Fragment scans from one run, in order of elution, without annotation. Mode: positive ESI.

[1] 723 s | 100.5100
#M/Z intensity
89.0020 1000
98.0073 911
83.0858 178
88.0041 97
84.0444 43
82.0651 38
97.0095 28

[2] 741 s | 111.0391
#M/Z intensity
88.0043 1000
97.0095 581
87.0041 65
89.0019 31
78.9988 21
98.0069 20

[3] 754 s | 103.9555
#M/Z intensity
86.0965 1000
87.0998 149
87.0443 47

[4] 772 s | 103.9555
#M/Z intensity
86.0966 1000
87.0998 146
87.0442 41

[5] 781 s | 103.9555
#M/Z intensity
86.0965 1000
87.0998 140
87.0441 41

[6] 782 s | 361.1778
#M/Z intensity
361.1780 1000
129.0183 177
199.0730 81
185.0806 25
193.1340 24
95.0371 18

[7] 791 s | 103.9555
#M/Z intensity
86.0965 1000
87.0998 149
87.0441 39

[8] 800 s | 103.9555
#M/Z intensity
86.0965 1000
87.0998 150
87.0441 42

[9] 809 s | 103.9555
#M/Z intensity
86.0965 1000
87.0998 134
87.0441 39

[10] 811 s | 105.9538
#M/Z intensity
88.0758 1000
70.0655 723
105.9541 116
82.9382 98
100.9485 83

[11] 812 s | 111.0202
#M/Z intensity
88.0043 1000
97.0095 626
87.0041 93
106.0148 34
89.0018 29

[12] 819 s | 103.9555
#M/Z intensity
86.0965 1000
87.0998 143
87.0441 46

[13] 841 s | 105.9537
#M/Z intensity
88.0758 1000
70.0654 542
105.9539 76
82.9379 66
79.0547 44

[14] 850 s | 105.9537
#M/Z intensity
88.0759 1000
70.0655 588
82.9380 105

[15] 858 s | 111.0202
#M/Z intensity
88.0043 1000
97.0096 720
87.0042 76
106.0148 48
70.0656 24
89.0019 21
78.9990 21

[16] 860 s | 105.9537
#M/Z intensity
88.0759 1000
70.0656 292
75.9227 112

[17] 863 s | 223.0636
#M/Z intensity
223.0638 1000
91.0581 104
72.4701 80
192.0933 76
182.5592 74
79.5985 71

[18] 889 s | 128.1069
#M/Z intensity
128.1070 1000
100.0756 101
76.5443 18

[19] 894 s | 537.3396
#M/Z intensity
282.2791 1000
281.2943 332
537.3398 277
299.3051 256
449.2851 26

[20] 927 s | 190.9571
#M/Z intensity
108.9043 1000
149.9305 239
167.9413 143

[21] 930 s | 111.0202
#M/Z intensity
88.0043 1000
97.0096 602
87.0041 38
106.0148 30
89.0019 28

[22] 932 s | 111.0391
#M/Z intensity
88.0043 1000
97.0096 601
87.0042 52
106.0149 28
78.9989 22
89.0018 21

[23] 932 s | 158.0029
#M/Z intensity
125.0026 1000
97.0077 715
106.9920 321
78.9972 81
148.0186 40
134.9720 36
112.0757 34
120.0235 27
128.9507 25
130.0079 24
146.9613 23
75.9357 21

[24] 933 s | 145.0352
#M/Z intensity
121.9662 1000
122.0192 789
97.0076 141
103.9555 78
100.0757 46
145.0353 32
78.9972 22

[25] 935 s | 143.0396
#M/Z intensity
120.0236 1000
79.0180 467
97.0076 434
88.0232 284
118.9674 97
128.9508 78
84.9597 75
116.9718 74
70.0129 74
102.0130 64
138.0341 54
78.9973 53
120.9652 38
120.9807 37
101.0711 36
114.9655 35
102.9704 34
125.0233 32
119.9676 28
72.9374 27
97.0282 24
90.9476 22

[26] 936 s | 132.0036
#M/Z intensity
122.0193 1000
99.0033 551
88.0043 385
97.0089 359
89.0020 177
72.9374 173
90.9477 130
98.0073 124
115.9641 118
113.9637 95
90.9033 72
108.9583 57
117.9596 50
121.9662 49
86.0965 47
116.9723 29
78.9970 29
80.9928 25

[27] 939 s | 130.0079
#M/Z intensity
97.0076 1000
84.0445 706
87.0041 702
113.9637 293
120.0236 242
78.9972 96
88.9526 89
96.0093 74
125.9610 70
77.9989 47
84.0810 45
86.0065 39
124.9736 37
71.9296 36
106.9631 35
107.9504 34
112.9668 24
111.9684 23
90.9476 21
130.0078 20

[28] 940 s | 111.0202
#M/Z intensity
88.0043 1000
97.0096 625
87.0042 81
79.0181 33
106.0148 30
89.0019 25

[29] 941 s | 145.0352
#M/Z intensity
122.0193 1000
121.9662 428
97.0077 177
145.0353 34
103.9555 34
100.0757 25
99.0441 25
78.9973 23

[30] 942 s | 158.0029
#M/Z intensity
125.0026 1000
97.0077 690
106.9920 314
78.9972 78
112.0756 37
148.0186 37
134.9720 26
120.0236 20
112.1122 20
130.0079 20

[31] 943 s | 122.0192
#M/Z intensity
122.0193 1000
79.0181 969
88.0232 561
97.0076 402
70.0129 149
116.9661 57
78.9973 48
99.0032 42
97.0285 21
120.0240 21

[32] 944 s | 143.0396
#M/Z intensity
120.0236 1000
97.0076 436
79.0181 145
88.0232 86
102.0130 57
78.9972 53
84.9598 37
138.0342 34
70.0129 21

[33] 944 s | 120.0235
#M/Z intensity
97.0077 1000
120.0236 898
102.0914 279
78.9972 117
102.0132 47
78.9308 36
96.9414 31
86.0036 26
103.0542 24
103.0950 20

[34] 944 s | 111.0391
#M/Z intensity
88.0043 1000
97.0096 635
87.0042 85
79.0180 35
89.0018 30
70.9421 27
106.0149 27

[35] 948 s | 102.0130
#M/Z intensity
97.0077 1000
79.0181 793
88.0232 429
70.0128 123
78.9973 112
74.9756 54
85.0285 46

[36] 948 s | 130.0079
#M/Z intensity
97.0077 1000
84.0445 542
87.0041 431
125.9610 259
120.0237 248
113.9637 163
71.9296 150
107.9504 114
78.9972 110
88.9526 93
72.9374 52
89.9399 48
84.0809 47
96.0093 46
90.9477 37
106.9630 35
124.9734 31
77.9989 30
70.9422 23

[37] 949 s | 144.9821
#M/Z intensity
122.0192 1000
121.9662 320
97.0076 170
99.0440 33
103.9554 23
78.9972 23

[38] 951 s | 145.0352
#M/Z intensity
122.0192 1000
121.9662 290
97.0077 169
99.0441 42
145.0353 32
78.9972 26
103.9556 22

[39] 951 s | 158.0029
#M/Z intensity
125.0026 1000
97.0077 702
106.9920 317
78.9973 83
112.0758 47
128.9508 46
146.9614 45
134.9720 35
148.0188 28
84.0446 25
112.1123 24
135.9453 23
153.9564 22
125.9611 20
120.0236 20

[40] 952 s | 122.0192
#M/Z intensity
122.0193 1000
97.0077 384
79.0181 254
88.0232 138
116.9662 73
78.9972 49
99.0032 45
70.0129 29
120.0238 24
104.0085 18
80.9308 12
100.0243 11
105.0699 8

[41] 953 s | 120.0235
#M/Z intensity
97.0076 1000
120.0236 899
102.0914 163
78.9972 124
102.0131 45
78.9306 32
96.9412 29

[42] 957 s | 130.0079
#M/Z intensity
97.0077 1000
125.9610 553
84.0445 538
71.9296 306
107.9504 286
120.0236 232
87.0041 133
89.9398 102
78.9972 93
72.9373 93
88.9526 85
113.9638 67
90.9477 59
84.0809 48
70.9421 35
106.9632 34
108.9580 28

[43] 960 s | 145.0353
#M/Z intensity
122.0193 1000
121.9662 234
97.0077 166
99.0441 83
145.0354 27
71.0494 22
78.9973 22

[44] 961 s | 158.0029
#M/Z intensity
125.0026 1000
97.0076 668
106.9920 296
146.9613 151
128.9507 133
78.9972 91
112.0757 82
125.9611 74
135.9453 70
153.9560 64
72.9374 60
90.9477 53
84.0445 40
88.9685 34
108.9583 32
107.9505 28
148.0188 24
112.1121 23

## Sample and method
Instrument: Q Exactive
Study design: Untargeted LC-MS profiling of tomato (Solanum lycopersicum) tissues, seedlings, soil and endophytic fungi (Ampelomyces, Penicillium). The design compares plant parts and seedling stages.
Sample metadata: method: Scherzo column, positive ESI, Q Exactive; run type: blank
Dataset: Tomato Endophyte Positive Mode
Tags: Tomato, Endophyte
Repository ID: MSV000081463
